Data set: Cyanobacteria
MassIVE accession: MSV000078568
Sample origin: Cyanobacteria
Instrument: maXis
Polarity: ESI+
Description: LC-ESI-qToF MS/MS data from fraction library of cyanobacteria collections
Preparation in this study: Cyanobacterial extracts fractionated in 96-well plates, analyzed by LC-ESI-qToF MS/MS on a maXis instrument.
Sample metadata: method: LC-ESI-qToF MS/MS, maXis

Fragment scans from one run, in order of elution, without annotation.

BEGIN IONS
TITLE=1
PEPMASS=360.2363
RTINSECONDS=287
360.2348 999
135.0302 86
139.0397 84
251.9996 84
137.0404 81
119.0852 80
178.0650 78
130.0787 76
143.8779 73
250.1782 73
175.1477 72
339.6747 69
135.0764 66
357.2274 66
158.9619 64
233.1534 64
279.1742 64
302.2907 64
END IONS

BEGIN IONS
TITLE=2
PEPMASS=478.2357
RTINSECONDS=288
478.2332 999
476.3398 50
250.1791 29
251.1837 29
363.0706 25
323.7236 23
411.4683 22
373.3936 22
197.2276 21
226.1206 21
403.4536 21
326.8213 20
191.1732 19
157.0532 19
161.1147 19
469.2349 19
371.2277 19
459.2734 19
END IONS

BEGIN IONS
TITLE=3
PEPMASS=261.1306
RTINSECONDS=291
261.1302 999
199.0713 88
156.1542 83
174.0881 65
197.9780 65
122.9695 64
174.1275 64
259.1193 64
218.9453 62
160.1362 61
162.9795 59
180.9478 58
259.0786 58
259.2798 58
104.9457 56
213.0309 56
254.1816 53
143.9949 42
END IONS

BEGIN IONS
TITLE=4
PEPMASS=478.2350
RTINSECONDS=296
478.2338 999
476.3459 19
135.0072 17
475.3315 11
415.3004 11
289.1416 10
444.2609 9
439.1744 9
229.1504 9
352.1526 9
335.3422 9
175.8782 8
394.1710 8
400.2260 8
387.1437 8
145.1006 8
159.0900 8
458.1225 8
END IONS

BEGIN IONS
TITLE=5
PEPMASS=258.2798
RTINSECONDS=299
258.2798 999
256.2624 157
151.1143 117
189.1649 112
204.0980 105
97.0976 103
123.0820 97
91.0524 94
131.0430 94
237.9983 94
238.0997 92
162.0482 90
197.1829 88
139.1102 87
145.1173 85
179.9664 83
133.0923 81
67.0135 79
END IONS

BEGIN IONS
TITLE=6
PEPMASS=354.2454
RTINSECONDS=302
354.2451 999
118.0839 127
352.2979 122
324.2524 114
295.1556 102
288.9215 98
223.0913 83
290.2863 82
243.9080 78
322.2425 78
140.9164 72
313.2951 68
107.0870 67
330.1395 67
352.2547 67
209.9711 66
268.0931 66
311.1534 66
END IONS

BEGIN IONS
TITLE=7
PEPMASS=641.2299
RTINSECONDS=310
641.2253 999
554.2150 281
639.2405 212
563.2203 154
451.2055 125
192.9303 119
365.2091 119
537.2051 119
598.0104 119
632.7249 112
622.8463 110
451.1125 108
459.8839 106
516.4993 106
601.3051 106
596.2546 104
502.2292 102
592.7075 102
END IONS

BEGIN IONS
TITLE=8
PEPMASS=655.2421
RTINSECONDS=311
250.1807 999
363.2635 533
476.3482 424
655.2372 303
222.1827 182
477.3553 182
611.2197 180
326.9727 136
252.1762 132
335.2003 123
231.0011 119
184.0991 115
490.2279 111
524.2628 109
612.2455 107
523.2607 102
638.2488 100
182.9720 96
END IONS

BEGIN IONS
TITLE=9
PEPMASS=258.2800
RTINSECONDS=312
258.2788 999
207.1711 64
135.0003 62
165.1667 55
169.0826 54
235.1360 54
205.1087 52
187.9999 51
236.9341 50
111.1204 48
209.1157 47
128.9825 46
256.2609 45
245.1345 44
245.8611 44
209.1761 43
156.0322 43
163.1446 43
END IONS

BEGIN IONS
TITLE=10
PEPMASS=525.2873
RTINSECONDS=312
525.2853 999
522.2970 210
522.8066 189
523.3119 143
437.2393 128
435.2481 113
507.2715 113
438.2295 110
495.2737 104
421.2390 102
496.2522 99
398.9172 95
302.3351 84
434.2400 79
280.2096 77
295.1833 76
392.2039 76
420.9491 76
END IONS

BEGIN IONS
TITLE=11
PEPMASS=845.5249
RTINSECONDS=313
845.5220 999
806.9787 99
780.3356 87
296.1586 80
721.3289 79
420.9614 71
527.2379 71
842.5688 71
306.2582 69
701.8291 68
833.4886 66
486.8316 60
496.4296 60
772.1511 60
618.2352 58
522.3094 57
692.4020 57
843.9673 57
END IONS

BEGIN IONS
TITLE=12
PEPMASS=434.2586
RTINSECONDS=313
434.2569 999
431.7528 179
326.2733 127
370.0091 109
155.0938 87
387.1395 81
423.7676 81
215.9249 80
431.2475 80
310.1117 76
367.2082 76
393.1542 74
374.2515 73
327.2552 70
432.4145 70
357.2087 69
196.9370 67
234.2122 66
END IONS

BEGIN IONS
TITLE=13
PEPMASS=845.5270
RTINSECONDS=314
845.5220 999
843.3980 90
393.2528 81
591.7188 78
597.2604 73
764.7962 73
669.4589 72
794.2792 72
359.2359 70
802.9633 69
547.4485 67
602.2808 67
842.5161 66
519.1798 64
285.2627 61
473.2484 61
218.0798 58
369.0258 58
END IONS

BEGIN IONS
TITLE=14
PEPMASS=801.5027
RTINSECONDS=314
801.4952 999
357.1485 71
345.1622 59
109.8959 58
278.2162 57
274.2249 54
512.1565 51
798.5486 51
706.8042 49
291.1790 46
407.1798 44
693.4022 44
226.9562 43
621.8873 43
719.2452 43
754.1939 43
690.7214 42
708.0058 42
END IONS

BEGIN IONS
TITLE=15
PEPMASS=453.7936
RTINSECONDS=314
366.2630 999
389.2322 864
318.2501 730
254.1400 662
210.1212 640
383.6934 640
277.2157 606
140.0554 584
195.0368 584
272.1230 584
203.0926 573
102.0643 561
363.9622 561
442.7810 550
199.1215 539
396.8248 539
177.1050 528
240.1153 528
END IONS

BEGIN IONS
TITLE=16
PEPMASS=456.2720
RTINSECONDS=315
456.2702 999
389.2121 72
445.2745 50
453.7636 44
277.2140 36
453.2896 33
454.2958 31
400.2226 28
177.1082 27
445.7784 26
221.1338 26
131.0696 25
453.7991 24
414.2639 23
175.1373 18
174.0643 18
121.0611 17
393.2095 17
END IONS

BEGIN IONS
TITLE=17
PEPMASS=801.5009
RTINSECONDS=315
801.4986 999
797.5452 36
413.2829 28
663.5232 26
250.1800 26
601.2765 25
284.0740 24
593.8655 24
586.4536 24
641.6616 24
285.1383 23
344.8924 23
285.2426 23
339.7299 23
278.2108 22
508.5507 22
233.1809 21
147.0779 20
END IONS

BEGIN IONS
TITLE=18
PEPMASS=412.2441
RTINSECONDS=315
412.2414 999
121.0623 123
409.7322 99
391.1875 98
232.1305 79
346.7074 75
365.7033 75
165.0950 72
285.8950 70
410.4005 70
135.0464 68
351.1522 68
353.1541 68
233.1110 66
178.1152 64
199.1216 63
401.7643 63
345.9318 62
END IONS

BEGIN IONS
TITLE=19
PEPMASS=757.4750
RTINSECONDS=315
757.4687 999
202.0446 59
744.5833 54
643.2658 51
503.1032 47
452.8214 46
456.3434 46
234.1879 45
637.7504 45
674.3276 45
755.8018 45
378.3439 44
424.8904 42
686.7206 42
676.4259 41
693.7744 41
457.1176 40
708.3448 40
END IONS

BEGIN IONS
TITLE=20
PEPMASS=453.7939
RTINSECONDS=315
389.7207 999
209.1127 929
157.0855 805
371.2390 791
389.2141 791
199.1217 777
445.7850 749
200.1001 721
232.1229 721
429.3202 708
435.7774 708
451.7125 694
295.1934 680
404.1334 680
155.0963 666
113.0478 638
292.1545 638
435.1378 638
END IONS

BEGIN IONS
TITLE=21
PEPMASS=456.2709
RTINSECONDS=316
456.2676 999
389.2130 79
454.2977 76
445.2755 75
453.2932 60
373.0629 57
133.0831 52
213.1091 51
276.1664 51
320.1917 51
254.1432 50
413.2708 50
348.2159 48
412.8623 47
390.2159 47
390.7193 47
188.1014 46
248.1255 46
END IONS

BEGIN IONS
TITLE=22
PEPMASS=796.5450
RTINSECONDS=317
796.5400 999
277.2179 268
278.2208 212
203.0672 146
49.0555 135
147.0803 135
233.1855 135
131.0703 125
133.0840 120
234.1936 120
404.8540 120
785.2467 120
209.1127 118
245.2341 115
732.0266 112
134.0884 110
138.0559 110
255.2836 110
END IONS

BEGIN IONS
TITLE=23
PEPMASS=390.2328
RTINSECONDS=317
390.2292 999
387.2163 247
149.0211 195
117.0719 169
137.0429 149
388.2426 129
167.0289 127
205.0944 111
347.1137 111
279.0979 109
365.2050 109
347.0729 107
388.2762 105
274.1361 102
175.0214 97
271.0997 97
307.1364 97
387.7254 97
END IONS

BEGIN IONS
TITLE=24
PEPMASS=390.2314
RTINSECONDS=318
390.2276 999
149.0218 102
387.7218 87
361.2223 78
372.2311 64
136.0846 60
199.1721 59
213.9641 59
387.2220 57
388.2289 56
388.7194 55
305.2036 52
381.0548 50
388.2840 49
310.9325 48
307.1608 47
378.6886 47
133.0877 46
END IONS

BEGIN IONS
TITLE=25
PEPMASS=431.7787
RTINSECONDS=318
367.2087 999
423.2552 693
423.7626 549
423.2838 358
302.1792 352
155.0666 346
419.1583 346
177.1659 335
413.2984 335
429.3877 329
240.1098 323
359.0166 317
409.2549 312
183.1092 289
188.0954 289
321.8891 283
152.0577 277
257.1887 277
END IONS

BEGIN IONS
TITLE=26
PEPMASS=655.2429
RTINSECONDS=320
655.2394 999
568.2302 387
250.1773 211
540.2266 193
569.2357 192
553.2082 150
476.3467 127
534.2161 123
552.2354 112
595.2172 111
551.2306 106
554.2056 101
523.2045 99
539.2299 92
524.2097 85
533.2169 84
478.2463 75
525.2095 73
END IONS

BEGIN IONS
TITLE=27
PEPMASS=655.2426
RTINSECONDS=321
655.2396 999
568.2265 248
553.2056 145
569.2352 127
523.1996 121
551.2310 116
539.2324 109
554.2097 103
524.2001 92
540.2288 91
595.2265 70
467.2098 53
541.2330 51
509.2137 50
507.2050 49
510.2258 48
506.2235 46
534.2154 42
END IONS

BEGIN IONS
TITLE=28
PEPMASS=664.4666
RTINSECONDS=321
664.4620 999
647.4327 239
648.4396 153
133.0854 140
277.2150 109
233.1899 106
121.0638 63
234.1917 60
235.2013 51
649.4504 50
171.0613 49
163.0784 45
147.0818 44
636.1680 38
185.0777 37
343.2163 37
395.2682 36
139.0703 35
END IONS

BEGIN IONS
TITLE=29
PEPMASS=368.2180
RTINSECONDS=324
368.2170 999
301.1751 328
293.2075 323
365.7142 228
302.1231 106
366.2127 100
152.0524 97
291.1885 97
310.3205 97
258.0889 93
281.0891 93
310.1356 93
189.0898 90
294.2053 86
337.1021 82
365.2043 82
302.1958 81
305.2481 79
END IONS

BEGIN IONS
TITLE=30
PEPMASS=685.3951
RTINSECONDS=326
685.3887 999
413.2697 229
641.3600 98
505.7437 97
472.6586 94
439.2440 88
681.3574 85
333.2852 83
650.5281 83
167.0798 82
554.1780 82
194.9390 77
491.0769 77
499.1411 76
421.2215 74
631.4416 74
136.0680 73
437.7812 71
END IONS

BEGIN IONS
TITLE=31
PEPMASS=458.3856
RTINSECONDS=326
458.3813 999
132.9794 90
144.0997 86
97.1032 75
330.7865 75
330.7213 74
410.7367 73
456.7803 71
333.1399 70
275.1116 69
365.0937 65
285.2485 63
321.1852 63
323.2179 63
344.8471 63
147.0823 62
177.1681 62
323.7011 62
END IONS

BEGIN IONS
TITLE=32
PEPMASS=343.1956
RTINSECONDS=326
343.1924 999
321.1816 119
295.1545 111
161.0637 106
138.0368 100
309.2669 97
327.1982 97
240.1117 95
123.1148 89
154.9373 84
237.1540 84
253.0966 82
281.1392 78
299.0039 78
309.1934 76
303.0336 72
153.0455 71
305.2515 71
END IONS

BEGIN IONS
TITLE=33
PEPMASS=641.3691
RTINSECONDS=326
641.3663 999
521.2170 148
540.2382 140
369.1626 132
583.2095 132
522.2487 113
443.1779 104
192.9351 100
474.2002 100
233.1864 98
462.1171 98
556.2368 98
523.2289 92
463.1573 86
538.1780 86
542.2057 86
298.1304 84
371.1653 84
END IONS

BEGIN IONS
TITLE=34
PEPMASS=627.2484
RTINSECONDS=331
627.2397 999
625.3927 578
568.2234 218
550.2128 191
549.2100 146
521.2092 139
540.2399 137
577.2072 129
578.2119 113
595.2200 108
140.9615 98
559.1903 97
609.2378 97
450.2252 95
338.2095 93
403.2460 93
435.3915 83
334.8833 81
END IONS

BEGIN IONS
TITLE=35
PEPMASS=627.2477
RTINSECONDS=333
627.2455 999
625.3893 140
549.2118 68
539.2339 59
578.2051 57
522.2248 56
609.2368 50
481.2316 47
477.2309 45
525.1792 44
567.2203 39
337.2341 39
533.2202 39
534.2312 38
566.2108 38
568.2230 36
577.2047 36
521.2190 34
END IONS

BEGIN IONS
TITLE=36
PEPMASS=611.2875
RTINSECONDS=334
611.2895 999
538.2552 246
567.2917 176
565.2823 174
539.2664 158
494.2800 157
421.2372 118
476.2630 112
523.2380 111
465.2267 95
566.2816 89
568.2897 89
595.2446 80
452.2218 79
592.2281 70
226.9506 68
451.2042 68
488.2647 68
END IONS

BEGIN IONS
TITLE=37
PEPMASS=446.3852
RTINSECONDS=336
446.3830 999
394.6595 132
160.0832 123
314.2121 115
176.1476 111
329.8977 107
443.2691 105
231.1342 103
427.3009 101
186.0838 99
345.1995 99
135.0789 97
304.8841 95
379.8594 88
308.0547 86
365.1527 86
233.0930 82
134.9379 80
END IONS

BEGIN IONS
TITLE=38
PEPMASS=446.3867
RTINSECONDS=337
446.3829 999
365.1429 78
427.3026 75
423.2109 73
405.1918 69
149.0686 67
296.1790 67
423.1158 67
201.1205 66
444.3530 66
121.0633 61
386.0751 61
421.0673 60
113.9638 59
406.6860 59
403.1976 58
408.3453 58
226.1863 55
END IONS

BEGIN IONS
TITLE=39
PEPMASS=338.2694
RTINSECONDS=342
338.2660 999
336.2043 614
132.0999 573
104.0849 491
275.0990 491
292.2758 491
224.0959 475
241.0847 459
319.0992 442
306.1064 434
99.9182 426
251.1221 426
277.1026 418
336.1637 418
281.1063 410
292.0966 410
336.6955 410
236.9156 393
END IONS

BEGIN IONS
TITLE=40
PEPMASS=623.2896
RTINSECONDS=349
623.2853 999
519.2706 105
518.2286 104
252.1579 102
303.1246 102
580.3022 102
474.2384 96
608.3482 95
460.2252 93
407.1922 92
545.2532 92
388.7353 89
507.2129 87
579.2964 87
548.2770 86
576.5912 86
308.3167 84
365.2622 82
END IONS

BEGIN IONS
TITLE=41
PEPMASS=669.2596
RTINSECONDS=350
669.2563 999
568.2289 102
553.2043 70
551.2291 59
539.2292 58
523.2000 41
569.2344 40
552.2333 31
595.2107 30
505.2224 26
577.2144 22
554.2003 21
524.2422 21
541.2409 20
524.2073 20
597.2687 19
506.2309 19
534.2266 18
END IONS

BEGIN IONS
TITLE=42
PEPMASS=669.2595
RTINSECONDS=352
669.2539 999
568.2316 160
553.2117 73
523.1959 67
524.2231 62
540.2368 56
569.2347 56
505.2131 46
539.2270 43
551.2290 41
533.2083 38
510.2224 36
535.1907 32
554.2129 31
552.2355 30
495.2315 28
541.2328 26
555.2161 25
END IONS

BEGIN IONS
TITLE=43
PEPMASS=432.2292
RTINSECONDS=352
432.2267 999
226.9499 86
430.2532 56
395.0747 44
429.2755 44
371.1629 42
167.0342 33
333.7809 33
410.1819 30
237.8973 29
151.0411 28
183.8427 27
391.0385 27
429.3221 26
226.2076 26
341.1846 26
429.2301 25
264.1456 24
END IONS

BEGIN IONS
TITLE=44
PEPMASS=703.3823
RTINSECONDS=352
703.3799 999
700.4280 78
701.4221 74
430.9141 69
259.1205 67
633.7267 63
691.6068 63
531.4190 60
213.1094 58
390.6529 51
581.2318 50
285.9190 49
569.2886 49
226.9596 48
347.1549 47
524.1719 47
651.0385 47
547.8080 45
END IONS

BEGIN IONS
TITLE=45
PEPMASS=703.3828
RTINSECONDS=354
703.3801 999
269.1493 81
700.4184 40
240.1342 34
479.3299 34
279.1880 33
149.0566 32
426.9117 32
701.4658 32
267.1526 31
585.3221 31
701.4107 31
436.8090 31
567.2579 31
227.1485 30
430.9043 29
525.1884 29
533.2327 29
END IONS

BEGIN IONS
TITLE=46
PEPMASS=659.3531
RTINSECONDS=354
659.3530 999
657.2444 157
253.1102 70
268.1522 66
371.1590 62
166.1402 61
557.7325 61
599.1889 61
291.2133 59
596.2597 59
243.1196 57
515.3014 57
571.2134 57
198.1064 56
445.1132 55
472.2148 55
526.1968 55
534.2120 54
END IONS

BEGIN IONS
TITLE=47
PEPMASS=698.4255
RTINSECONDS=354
698.4250 999
183.0663 478
424.8827 465
311.1785 408
582.2638 402
690.7642 339
614.3571 333
209.1014 327
267.1504 295
269.1537 295
459.2439 295
682.4040 295
133.0939 289
285.1790 283
291.2337 283
404.1019 283
239.0828 276
534.1890 276
END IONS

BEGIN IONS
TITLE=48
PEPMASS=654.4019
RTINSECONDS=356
654.3958 999
267.1480 428
637.3608 249
640.3566 233
197.1074 191
567.6933 166
133.0928 163
183.0553 163
162.1115 153
177.1262 153
474.2491 153
525.2150 153
175.1135 150
185.9994 150
222.1843 150
559.4628 147
625.2469 144
646.8142 144
END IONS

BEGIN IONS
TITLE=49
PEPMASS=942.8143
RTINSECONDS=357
482.8981 999
484.8947 717
480.8992 540
446.9202 242
486.8921 218
483.8979 190
410.9417 178
408.9465 174
444.9202 130
485.9004 123
481.9036 106
412.9446 95
350.9860 80
448.9178 74
388.9616 67
257.9448 57
315.0153 43
183.9979 42
END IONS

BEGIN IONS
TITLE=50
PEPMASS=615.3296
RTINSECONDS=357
615.3253 999
612.2678 114
613.3446 93
214.1098 78
592.8088 76
403.8175 73
157.0817 70
255.9550 70
342.1407 69
383.7325 69
315.1763 67
612.4735 67
237.1531 66
171.0682 64
488.1190 64
612.9120 64
183.0338 63
289.1743 63
END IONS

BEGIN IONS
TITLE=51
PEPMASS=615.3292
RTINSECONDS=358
615.3254 999
613.3395 80
612.4095 65
514.2263 46
217.0993 43
331.1704 42
412.9311 40
269.1443 39
379.2389 39
377.9687 39
491.2460 38
539.0202 38
548.8467 38
608.8783 38
255.1119 35
612.2975 35
613.1387 35
527.3749 34
END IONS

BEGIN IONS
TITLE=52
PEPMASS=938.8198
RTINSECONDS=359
482.8970 999
480.9005 730
484.8916 341
446.9207 268
408.9465 193
444.9233 189
483.9011 138
410.9461 128
481.9020 114
350.9886 77
448.9192 65
412.9424 64
315.0105 57
257.9539 48
485.9005 45
388.9677 45
411.9513 42
386.9664 40
END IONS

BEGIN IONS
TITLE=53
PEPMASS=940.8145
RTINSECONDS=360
482.8985 999
480.9004 834
484.8936 697
410.9433 275
483.8953 218
408.9445 207
446.9193 203
486.8879 164
444.9210 162
448.9145 125
481.9026 118
350.9849 109
485.8964 81
412.9402 77
409.9529 77
388.9549 75
450.9120 71
315.0114 69
END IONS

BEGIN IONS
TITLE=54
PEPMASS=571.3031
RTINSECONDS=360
571.2986 999
569.3129 152
145.0597 110
215.0789 100
157.0979 95
547.2341 95
300.1447 93
371.1622 89
390.7663 89
390.9709 89
259.1136 87
286.1372 87
184.1015 82
327.2061 82
347.3138 82
452.9218 80
185.0019 76
525.2657 76
END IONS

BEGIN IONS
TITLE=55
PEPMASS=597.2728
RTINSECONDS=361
597.2703 999
565.2443 135
386.1847 126
537.2489 107
566.2482 98
595.3784 93
387.1928 78
323.0999 75
595.2905 57
435.1834 56
595.2526 56
493.2365 54
444.1766 52
255.1467 51
504.2107 50
465.2227 47
242.1385 46
234.0630 44
END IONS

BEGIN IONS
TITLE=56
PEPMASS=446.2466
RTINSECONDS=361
446.2409 999
165.0975 62
221.1441 61
132.0793 57
355.2141 55
285.2592 51
378.2780 49
291.0363 47
443.2543 46
443.2962 46
251.0622 44
239.0248 42
277.1428 42
444.2899 42
312.7283 41
397.1935 41
383.1399 40
161.1020 39
END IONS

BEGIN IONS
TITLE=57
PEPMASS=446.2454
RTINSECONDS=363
446.2434 999
431.3869 7
145.0982 6
311.1888 6
318.8896 6
444.3510 6
149.1003 6
185.8639 6
312.3098 6
384.8211 5
236.1016 5
343.2792 5
END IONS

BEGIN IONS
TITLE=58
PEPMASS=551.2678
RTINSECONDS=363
551.2635 999
522.2471 200
521.2513 108
523.2717 103
493.2580 92
422.2773 89
533.2465 87
547.8478 84
463.2115 78
422.2137 76
523.2365 68
520.2331 66
507.1785 64
421.2046 63
421.2342 63
451.2406 63
169.0852 62
452.0554 62
END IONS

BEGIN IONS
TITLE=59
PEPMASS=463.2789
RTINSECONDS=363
463.2750 999
460.9160 418
259.9460 184
184.0020 139
257.9489 135
197.0796 107
248.1099 107
321.8999 105
460.7846 105
185.9973 100
336.2650 100
169.0619 98
255.9544 98
122.9755 96
235.2034 96
289.1755 96
461.2671 96
121.0612 94
END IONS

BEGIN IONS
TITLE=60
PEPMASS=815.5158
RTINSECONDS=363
815.5145 999
385.2390 104
535.6017 97
205.7705 96
158.9670 89
403.1100 89
441.2373 84
245.1313 80
397.0709 79
403.3338 75
361.0938 74
744.4207 74
226.9485 72
311.1573 72
673.2999 72
452.3940 70
626.2330 70
727.1724 67
END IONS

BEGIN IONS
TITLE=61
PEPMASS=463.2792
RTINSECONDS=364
463.2753 999
257.9493 250
183.9981 148
461.2801 120
460.2735 115
434.0052 92
389.2116 83
208.0148 76
352.1487 76
188.1036 75
389.7224 73
460.9069 72
452.2889 70
430.2527 69
162.0735 66
163.0733 66
456.5159 66
259.9543 65
END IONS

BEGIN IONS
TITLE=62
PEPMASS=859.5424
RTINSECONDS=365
859.5359 999
446.2404 133
857.4897 89
399.2550 88
676.0291 86
654.3019 84
277.0899 83
491.0738 83
633.1398 79
687.1797 79
779.0071 76
529.6854 74
313.2812 72
394.1730 72
485.2474 72
812.2598 72
226.9683 71
247.1953 71
END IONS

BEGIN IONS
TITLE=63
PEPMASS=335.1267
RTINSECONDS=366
335.1248 999
327.7135 99
189.1583 80
297.1555 80
151.1092 74
151.0651 72
125.1237 70
170.9872 63
288.0928 63
333.2346 63
274.0532 60
251.1344 56
END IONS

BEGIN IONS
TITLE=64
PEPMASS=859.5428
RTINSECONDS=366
859.5374 999
177.1656 80
495.1699 80
519.2969 80
335.2213 75
523.2866 73
774.3078 73
571.2022 69
857.6017 69
498.3860 67
598.1159 67
665.3022 67
671.4664 67
777.5898 67
802.3588 66
856.6578 66
214.0307 64
856.3491 64
END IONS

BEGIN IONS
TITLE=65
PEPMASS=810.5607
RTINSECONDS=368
810.5493 999
247.2061 641
317.2600 335
530.4914 324
668.7775 318
807.9955 312
121.0654 295
752.2598 295
424.0699 272
491.4042 272
163.0732 267
702.2448 267
177.1144 261
448.2418 261
761.2771 261
519.8009 255
576.1508 255
166.0886 250
END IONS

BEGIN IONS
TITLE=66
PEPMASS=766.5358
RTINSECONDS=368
766.5284 999
306.2055 344
163.0757 311
301.1488 311
285.1112 305
749.5161 300
666.1757 283
339.1956 278
685.3676 278
711.8446 272
278.2902 266
307.2024 266
419.2027 266
133.0899 261
191.1015 255
156.0743 250
580.1849 250
763.2883 250
END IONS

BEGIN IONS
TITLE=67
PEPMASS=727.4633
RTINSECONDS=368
727.4596 999
336.1261 21
723.5143 20
420.1815 19
685.2270 19
680.2997 18
663.8513 16
140.0648 16
302.1480 16
467.1805 15
563.2446 15
119.0874 15
670.2715 15
156.0819 14
478.5148 14
111.0401 14
333.1988 14
471.1768 14
END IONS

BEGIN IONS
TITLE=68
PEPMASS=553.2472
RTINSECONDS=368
553.2416 999
551.3539 230
551.2632 180
525.2540 111
465.1981 84
511.2156 74
521.2573 69
532.2994 64
452.2181 63
466.1989 63
339.1395 61
453.2219 53
480.2219 52
149.0613 50
199.1258 50
449.2364 50
481.2504 50
536.2650 49
END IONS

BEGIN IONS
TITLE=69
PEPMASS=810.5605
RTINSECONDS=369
810.5530 999
793.5166 871
248.2101 799
291.2372 757
226.9562 728
293.2168 699
247.2026 671
699.2632 671
539.1586 657
211.1322 642
537.1364 642
766.3601 628
476.1494 614
662.2523 614
235.1269 585
524.9551 585
424.8904 557
685.5840 557
END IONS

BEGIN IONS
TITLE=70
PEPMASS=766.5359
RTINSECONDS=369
766.5311 999
486.1158 348
714.9017 294
302.1411 285
565.2822 285
247.1944 275
749.5139 275
149.0953 265
133.0854 256
527.1096 256
135.1205 251
176.0339 246
727.1880 232
302.8819 227
612.8772 227
498.1202 222
698.9265 208
762.2829 203
END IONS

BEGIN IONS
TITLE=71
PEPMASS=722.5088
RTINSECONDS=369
722.5024 999
247.2033 355
133.0808 312
165.0905 284
339.1743 269
705.4989 237
369.1176 217
243.1503 213
564.2558 213
177.1103 201
507.2230 194
576.9445 194
495.3707 190
235.1666 186
118.9854 182
248.2038 182
403.1856 174
430.0587 174
END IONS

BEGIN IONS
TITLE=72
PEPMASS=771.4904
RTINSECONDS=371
771.4852 999
769.2912 28
767.4998 25
135.0070 23
705.4052 21
729.1097 18
578.5128 17
155.0639 17
318.2106 17
83.0981 16
327.0510 16
751.5172 16
248.2004 15
321.0465 15
388.1226 15
669.0449 15
768.5310 15
339.1830 14
END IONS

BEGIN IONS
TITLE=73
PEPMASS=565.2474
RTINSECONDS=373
565.2412 999
550.2177 451
477.2213 156
522.2270 156
521.2131 155
551.2234 144
493.2227 112
523.2278 97
548.2332 92
549.2568 89
519.2306 86
426.1874 85
548.3038 83
520.2608 82
547.2590 76
488.2177 74
196.1054 73
479.2025 71
END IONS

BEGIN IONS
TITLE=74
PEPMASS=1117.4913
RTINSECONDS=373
553.2413 999
554.2436 627
565.2456 298
555.2521 174
609.9044 52
566.2405 50
552.2643 47
687.8992 47
929.3878 47
1117.5040 47
898.8984 46
486.2690 45
535.2531 45
552.2241 44
1074.1708 43
554.1836 42
405.1339 41
569.2576 41
END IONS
